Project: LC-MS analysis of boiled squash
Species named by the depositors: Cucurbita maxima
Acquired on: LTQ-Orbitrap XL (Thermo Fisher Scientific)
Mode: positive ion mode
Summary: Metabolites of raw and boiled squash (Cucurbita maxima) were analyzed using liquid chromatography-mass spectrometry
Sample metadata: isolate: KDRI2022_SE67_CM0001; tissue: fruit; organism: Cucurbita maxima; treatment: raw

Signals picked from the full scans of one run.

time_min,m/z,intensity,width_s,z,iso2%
18.33,408.180,1.5e5,9,1,-
18.36,277.118,1.3e5,9,1,-
18.36,384.223,1.0e5,9,1,-
18.36,422.165,9.8e4,7,-,-
18.36,490.210,9.4e4,14,1,-
18.39,279.137,2.3e5,9,-,-
18.39,187.133,2.3e5,9,-,-
18.39,433.134,2.3e5,9,1,-
18.39,367.196,1.4e5,9,-,-
18.39,149.074,1.1e5,9,-,-
18.39,455.116,9.5e4,7,-,-
18.39,389.178,8.3e4,7,-,-
18.39,205.143,8.2e4,9,-,-
18.39,301.119,7.0e4,9,-,-
18.42,1146.754,1.5e5,146,-,-
18.45,235.175,1.6e5,78,-,-
18.45,147.044,7.6e4,11,-,-
18.45,374.108,6.8e4,11,-,-
18.48,344.134,3.0e5,7,1,-
18.48,217.155,1.0e5,9,-,-
18.48,439.217,7.1e4,9,-,-
18.51,562.286,1.3e5,9,1,-
18.51,365.196,9.9e4,7,-,-
18.51,408.223,8.3e4,14,1,-
18.51,353.217,7.0e4,7,-,-
18.54,211.133,1.0e5,9,-,-
18.57,222.076,2.2e5,7,1,-
18.57,269.102,1.3e5,7,-,-
18.57,448.181,1.2e5,8,-,-
18.57,584.255,1.2e5,10,1,-
18.57,401.155,8.6e4,8,-,-
18.57,378.042,8.2e4,10,-,-
18.57,312.165,7.8e4,8,-,-
18.57,453.136,7.1e4,8,-,-
18.60,408.180,7.7e4,7,-,-
18.62,448.217,4.3e5,8,1,-
18.62,1011.491,2.9e5,8,2,-
18.62,355.171,2.4e5,10,1,-
18.62,827.295,2.3e5,8,1,-
18.62,441.115,2.1e5,8,1,-
18.62,221.057,1.8e5,8,2,-
18.62,235.185,1.8e5,13,1,-
18.62,235.176,1.7e5,20,-,-
18.62,462.197,1.6e5,8,1,-
18.62,496.204,1.4e5,6,-,-
18.62,464.212,1.0e5,8,1,-
18.62,358.207,1.0e5,8,-,-
18.62,1147.758,9.8e4,148,-,-
18.62,805.313,9.4e4,6,-,-
18.62,176.092,8.9e4,8,-,-
18.62,229.043,8.7e4,8,2,-
18.62,386.238,7.4e4,8,-,-
18.65,295.102,5.3e5,8,1,-
18.65,239.128,3.5e5,8,1,-
18.65,1011.434,3.1e5,8,1,16
18.65,403.160,1.6e5,8,1,-
18.65,259.081,1.1e5,8,-,-
18.65,820.360,8.3e4,6,1,-
18.65,427.118,6.7e4,8,-,-
18.68,367.211,1.5e5,8,-,-
18.68,547.275,1.5e5,8,1,-
18.68,423.162,8.2e4,10,-,-
18.68,525.194,7.3e4,8,-,-
18.70,564.301,2.4e5,8,1,-
18.73,400.217,6.4e5,8,1,-
18.73,202.126,2.2e5,514,-,-
18.73,461.180,1.7e5,9,1,-
18.73,758.359,1.3e5,9,1,-
18.73,496.217,1.2e5,7,1,-
18.73,538.231,1.0e5,7,-,-
18.73,179.064,8.4e4,549,-,-
18.76,133.065,2.6e5,5,-,-
18.76,376.179,2.3e5,7,1,-
18.76,396.186,1.8e5,9,1,-
18.76,217.107,1.1e5,7,-,-
18.76,485.259,8.5e4,7,-,-
18.76,199.180,8.0e4,1154,-,-
18.76,192.069,7.1e4,9,-,-
18.79,384.186,3.4e5,7,1,-
18.79,349.149,2.4e5,7,1,-
18.79,389.142,1.0e5,9,-,-
18.79,307.102,6.5e4,7,-,-
18.82,441.233,5.0e5,9,1,-
18.82,458.259,1.4e5,9,1,-
18.82,486.215,9.5e4,14,1,-
18.82,463.215,8.6e4,9,-,-
18.85,217.097,2.8e5,9,1,-
18.85,834.375,1.6e5,9,1,9
18.85,188.071,1.5e5,9,-,-
18.85,236.178,9.3e4,250,-,-
18.85,330.155,8.4e4,7,-,-
18.87,762.275,5.9e5,7,1,8
18.87,854.402,2.2e5,7,1,-
18.87,675.322,1.9e5,7,1,-
18.87,657.312,1.2e5,7,1,-
18.87,217.155,9.9e4,9,-,-
18.87,316.212,9.8e4,9,-,-
18.87,215.081,6.7e4,12,-,-
18.90,343.175,1.2e5,9,1,-
18.93,412.217,2.4e5,9,1,-
18.93,708.344,1.7e5,9,1,-
18.93,785.371,6.5e4,7,1,-
18.96,471.186,4.3e5,7,1,-
18.96,691.317,4.1e5,9,1,7
18.96,489.196,3.2e5,9,1,-
18.96,506.223,3.1e5,9,1,-
18.96,511.178,1.3e5,9,1,-
18.96,223.133,1.2e5,11,-,-
18.96,545.259,7.2e4,18,1,-
18.96,295.102,6.8e4,11,-,-
18.96,459.129,6.6e4,7,-,-
18.99,130.159,3.9e5,12,1,-
18.99,400.217,3.5e5,11,1,-
18.99,367.211,1.5e5,9,1,-
18.99,155.107,7.1e4,7,-,-
19.02,546.291,3.8e5,9,1,-
19.02,448.181,1.2e5,7,-,-
19.02,303.195,1.0e5,9,1,-
19.02,551.246,7.5e4,9,-,-
19.02,461.180,7.1e4,9,-,-
19.05,349.201,3.0e5,11,1,-
19.05,114.091,2.8e5,9,-,-
19.05,388.254,2.2e5,9,1,-
19.05,320.124,1.2e5,18,1,-
19.08,383.206,1.2e5,9,1,-
19.08,416.285,7.3e4,9,-,-
19.08,174.112,7.2e4,9,-,-
19.11,562.286,3.9e5,9,1,4
19.11,365.196,2.5e5,9,1,-
19.11,719.297,1.9e5,9,1,-
19.11,393.129,1.5e5,7,-,-
19.14,423.179,5.1e5,9,1,-
19.14,445.161,4.4e5,9,1,-
19.14,441.233,2.6e5,7,-,-
19.14,736.323,1.9e5,9,1,-
19.14,468.237,1.6e5,9,1,-
19.14,235.186,1.4e5,45,-,-
19.14,293.116,1.3e5,9,-,-
19.17,248.113,2.9e5,9,1,-
19.17,217.097,9.6e4,9,-,-
19.20,548.306,5.3e5,9,1,-
19.20,531.280,5.1e5,9,1,4
19.20,351.216,3.7e5,9,1,-
19.20,176.092,2.1e5,9,1,11
19.20,333.206,1.2e5,9,-,-
19.20,360.126,1.2e5,9,1,-
19.20,553.262,1.0e5,9,1,-
19.20,235.170,9.3e4,19,1,-
19.20,338.144,7.9e4,9,-,-
19.20,486.686,7.3e4,7,2,-
19.23,820.317,3.1e5,7,1,7
19.23,556.239,2.0e5,9,1,-
19.23,521.202,1.8e5,9,1,-
19.23,835.353,1.6e5,7,1,-
19.23,513.269,9.1e4,9,-,-
19.23,450.197,7.6e4,9,-,-
19.23,341.138,7.3e4,9,-,-
19.25,235.176,1.5e5,17,-,-
19.28,107.049,5.9e5,5,-,-
19.28,430.228,2.2e5,7,1,-
19.28,227.128,1.1e5,8,-,-
19.28,347.124,9.6e4,7,-,-
19.28,406.207,9.3e4,8,-,-
19.28,435.184,6.7e4,8,-,-
19.31,418.203,7.0e4,8,2,-
19.34,850.370,9.2e4,8,-,-
19.34,228.065,8.2e4,10,2,-
19.36,435.150,4.5e5,8,1,-
19.36,545.259,4.1e5,6,1,-
19.36,462.233,3.3e5,8,1,-
19.36,562.286,2.8e5,8,1,-
19.36,816.386,2.3e5,6,1,-
19.36,295.102,2.3e5,8,1,-
19.36,405.173,2.3e5,8,1,-
19.36,821.341,1.9e5,6,1,-
19.36,455.131,1.9e5,8,1,84
19.36,383.206,1.6e5,8,1,-
19.36,1018.499,1.5e5,8,2,-
19.36,398.202,1.5e5,8,1,-
19.36,219.123,1.3e5,6,-,-
19.36,251.149,1.2e5,8,-,-
19.36,428.249,1.1e5,8,1,-
19.36,383.191,1.0e5,6,-,-
19.36,782.402,1.0e5,6,-,-
19.36,677.255,8.8e4,6,-,-
19.36,855.326,8.2e4,8,1,-
19.36,1025.449,7.8e4,8,1,-
19.36,275.124,6.7e4,8,-,-
19.36,213.091,6.6e4,6,-,-
19.39,261.087,3.4e5,8,1,-
19.39,393.654,9.7e4,8,2,-
19.39,376.179,9.2e4,8,-,-
19.39,1001.507,8.5e4,8,2,-
19.39,402.233,7.4e4,10,-,-
19.42,349.128,4.2e5,8,1,-
19.42,552.301,7.2e4,7,-,-
19.45,556.239,3.0e5,7,1,-
19.45,521.202,2.6e5,8,1,-
19.45,163.075,1.9e5,8,-,-
19.45,568.296,1.9e5,8,1,-
19.45,561.194,9.1e4,9,1,-
19.45,378.043,9.1e4,12,-,-
19.45,131.049,8.0e4,8,-,-
19.45,341.138,7.8e4,8,-,-
19.48,406.243,3.3e5,9,1,-
19.48,334.140,2.2e5,9,1,-
19.48,411.199,8.9e4,7,-,-
19.48,227.164,7.7e4,9,-,-
19.50,630.297,6.4e5,7,1,-
19.50,289.164,4.3e5,7,1,-
19.50,451.217,2.7e5,7,1,-
19.50,635.252,2.4e5,7,1,-
19.50,404.155,1.1e5,9,-,-
19.50,492.244,8.7e4,9,-,-
19.53,562.249,3.9e5,9,1,-
19.53,708.344,2.2e5,9,1,-
19.53,333.206,1.4e5,9,1,-
19.53,337.139,9.8e4,11,1,-
19.56,199.087,3.5e5,9,1,-
19.56,349.201,3.1e5,7,1,-
19.56,402.248,1.3e5,7,-,-
19.56,385.222,1.2e5,7,-,-
19.56,713.299,9.6e4,9,1,-
19.56,407.204,8.4e4,7,-,-
19.56,189.127,7.0e4,11,-,-
19.59,673.307,7.0e4,9,1,-
19.62,964.396,5.6e5,9,1,10
19.62,570.218,7.0e4,9,-,-
19.65,808.360,3.7e5,7,1,12
19.65,791.333,3.6e5,7,1,11
19.65,391.196,2.2e5,7,1,-
19.65,700.354,1.1e5,7,1,-
19.65,251.139,8.6e4,9,-,-
19.65,413.178,7.3e4,7,-,-
19.65,229.143,6.9e4,9,-,-
19.68,248.113,3.1e5,9,1,-
19.68,291.174,3.0e5,8,1,-
19.68,789.085,2.7e5,7,3,-
19.68,207.138,2.2e5,7,-,-
19.68,191.143,1.5e5,8,1,-
19.68,420.186,7.8e4,14,-,-
19.71,486.215,5.9e5,7,1,-
19.71,404.228,2.4e5,10,1,-
19.71,432.280,2.0e5,8,1,-
19.71,340.160,8.9e4,10,-,-
19.71,460.311,6.6e4,10,-,-
19.74,657.312,2.5e5,8,1,-
19.74,697.304,1.5e5,8,1,-
19.74,351.216,1.0e5,8,-,-
19.74,405.173,9.9e4,8,-,-
19.74,462.190,7.2e4,12,-,-
19.74,295.102,7.1e4,8,-,-
19.79,1164.526,3.7e5,7,1,18
19.82,432.259,6.0e5,8,1,-
19.82,790.422,2.5e5,8,1,-
19.82,425.157,1.8e5,8,1,7
19.82,235.175,1.8e5,17,-,-
19.82,995.475,1.8e5,10,1,17
19.82,235.186,1.6e5,48,1,-
19.82,1003.512,1.5e5,8,2,-
19.82,189.127,1.2e5,8,-,-
19.82,231.113,1.0e5,8,-,-
19.82,149.096,9.6e4,8,-,-
19.82,233.591,8.4e4,8,2,-
19.82,163.112,6.7e4,8,-,-
19.85,795.377,4.0e5,8,1,9
19.85,773.396,3.0e5,8,1,-
19.85,161.132,6.7e4,8,-,-
19.90,483.197,8.4e4,14,1,-
19.90,536.234,6.6e4,9,-,-
19.93,454.164,2.3e5,9,1,-
19.96,422.165,1.6e5,9,-,-
19.96,676.354,8.0e4,7,-,-
19.96,190.090,7.1e4,9,-,-
19.96,480.168,6.7e4,7,-,-
20.02,332.152,1.5e5,9,-,-
20.02,907.374,8.2e4,7,-,-
20.08,434.202,4.2e5,7,1,-
20.08,359.170,2.9e5,10,-,-
20.08,667.257,1.8e5,9,1,-
20.08,349.201,1.0e5,9,1,-
20.08,465.212,7.6e4,9,-,-
20.11,303.159,4.5e5,9,1,-
20.11,221.081,1.7e5,9,-,-
20.11,483.222,1.0e5,9,-,-
20.11,627.265,7.0e4,9,-,-
20.14,231.113,4.9e5,7,1,15
20.14,431.191,3.1e5,8,1,-
20.14,356.191,1.8e5,8,1,-
20.14,675.322,1.1e5,8,1,-
20.14,1106.534,1.1e5,8,2,-
20.14,395.170,1.1e5,8,1,-
20.14,396.186,9.3e4,8,-,-
20.16,145.050,3.8e5,219,-,-
20.16,169.076,3.3e5,8,1,-
20.16,615.226,2.6e5,10,1,-
20.16,612.276,7.9e4,8,-,-
20.16,316.099,6.6e4,8,2,-
20.19,480.168,1.5e5,7,1,-
20.19,643.260,1.5e5,7,1,-
20.19,632.273,1.2e5,10,1,-
20.19,827.294,1.2e5,7,1,-
20.19,378.042,1.0e5,17,-,-
20.19,299.128,8.6e4,7,-,-
20.19,280.121,7.0e4,7,-,-
20.19,376.047,6.5e4,50,-,-
20.22,225.148,9.7e4,9,-,-
20.25,495.197,2.0e5,9,1,-
20.25,369.191,1.5e5,7,-,-
20.25,333.191,1.3e5,9,-,-
20.25,742.365,1.2e5,9,1,-
20.28,476.306,1.3e5,7,1,-
20.28,365.196,8.5e4,9,-,-
20.31,209.154,2.5e5,9,1,-
20.31,377.159,1.5e5,9,1,-
20.31,345.144,1.2e5,9,1,-
20.31,434.202,1.2e5,11,-,-
20.34,389.155,6.2e5,7,1,-
20.34,359.170,5.7e5,9,1,-
20.34,166.086,4.5e5,9,1,-
20.34,568.296,3.9e5,9,1,-
20.34,210.076,1.1e5,7,-,-
20.34,394.111,1.0e5,7,-,-
20.34,456.213,9.0e4,14,-,-
20.34,573.252,7.1e4,9,-,-
20.37,145.050,3.9e5,19,-,-
20.37,490.171,2.3e5,9,1,-
20.37,350.163,6.6e4,7,-,-
20.40,387.201,3.8e5,10,-,-
20.40,354.145,1.3e5,9,1,-
20.40,676.354,8.5e4,9,1,-
20.40,556.239,8.5e4,7,1,-
20.40,561.194,8.1e4,9,1,-
20.40,503.191,7.3e4,9,1,-
20.43,351.216,2.0e5,7,1,-
20.43,238.071,1.9e5,9,1,-
20.43,398.202,1.8e5,12,1,-
20.43,659.327,1.4e5,9,1,-
20.43,363.165,1.2e5,12,1,-
20.43,641.317,8.9e4,9,-,-
20.46,462.179,1.5e5,7,1,-
20.46,225.112,1.3e5,8,-,-
20.48,459.092,1.8e5,12,1,-
20.48,438.169,1.6e5,7,-,-
20.48,235.175,1.5e5,69,-,-
20.48,235.175,1.4e5,31,-,-
20.48,404.191,9.5e4,8,-,-
20.51,417.173,4.6e5,8,1,-
20.51,295.102,3.1e5,8,-,-
20.51,263.149,1.7e5,8,1,-
20.51,806.402,1.4e5,7,-,-
20.51,395.191,1.4e5,8,-,-
20.51,1007.507,1.3e5,8,2,-
20.51,440.249,1.2e5,8,1,-
20.51,811.357,8.7e4,8,-,-
20.51,217.073,8.6e4,8,-,-
20.51,433.147,8.6e4,8,1,-
20.51,1003.465,8.6e4,8,1,-
20.51,225.059,7.8e4,8,-,-
20.54,681.277,3.2e5,8,1,-
20.54,248.113,2.4e5,10,1,-
20.54,673.306,9.6e4,8,1,-
20.54,259.081,8.2e4,8,-,-
20.54,349.139,7.1e4,10,-,-
20.65,469.181,5.2e5,9,1,-
20.65,145.050,4.1e5,37,-,-
20.65,486.208,1.7e5,9,1,-
20.65,653.282,9.5e4,11,1,-
20.65,491.163,6.7e4,9,-,-
20.68,511.217,9.3e4,9,1,-
20.68,379.139,8.4e4,9,-,-
20.71,595.166,1.3e5,9,1,-
20.74,171.149,6.4e5,17,-,-
20.74,465.208,1.2e5,8,-,-
20.77,225.148,2.5e5,12,1,-
20.77,351.118,8.9e4,8,1,-
20.80,829.350,3.8e5,10,1,12
20.80,625.176,3.0e5,8,1,-
20.80,492.244,1.6e5,8,1,-
20.80,793.216,1.5e5,10,1,9
20.80,520.333,1.1e5,8,1,-
20.80,317.065,6.8e4,8,-,-
20.82,529.264,5.4e5,8,1,-
20.82,520.181,2.8e5,8,1,-
20.82,367.211,1.4e5,8,1,-
20.82,551.246,1.4e5,8,1,-
20.82,550.192,1.1e5,6,1,-
20.82,1074.545,7.2e4,8,2,-
20.82,231.159,7.1e4,6,-,-
20.85,448.181,1.9e5,15,-,-
20.88,473.202,2.1e5,7,1,-
20.88,385.160,1.5e5,8,1,18
20.88,326.181,1.4e5,8,-,-
20.88,206.081,1.3e5,8,-,-
20.88,453.137,6.7e4,7,-,-
20.91,248.113,2.3e5,8,-,-
20.91,464.206,1.4e5,8,-,-
20.94,171.149,6.1e5,7,-,-
20.94,218.102,4.8e5,10,1,-
20.94,705.274,8.0e4,8,1,-
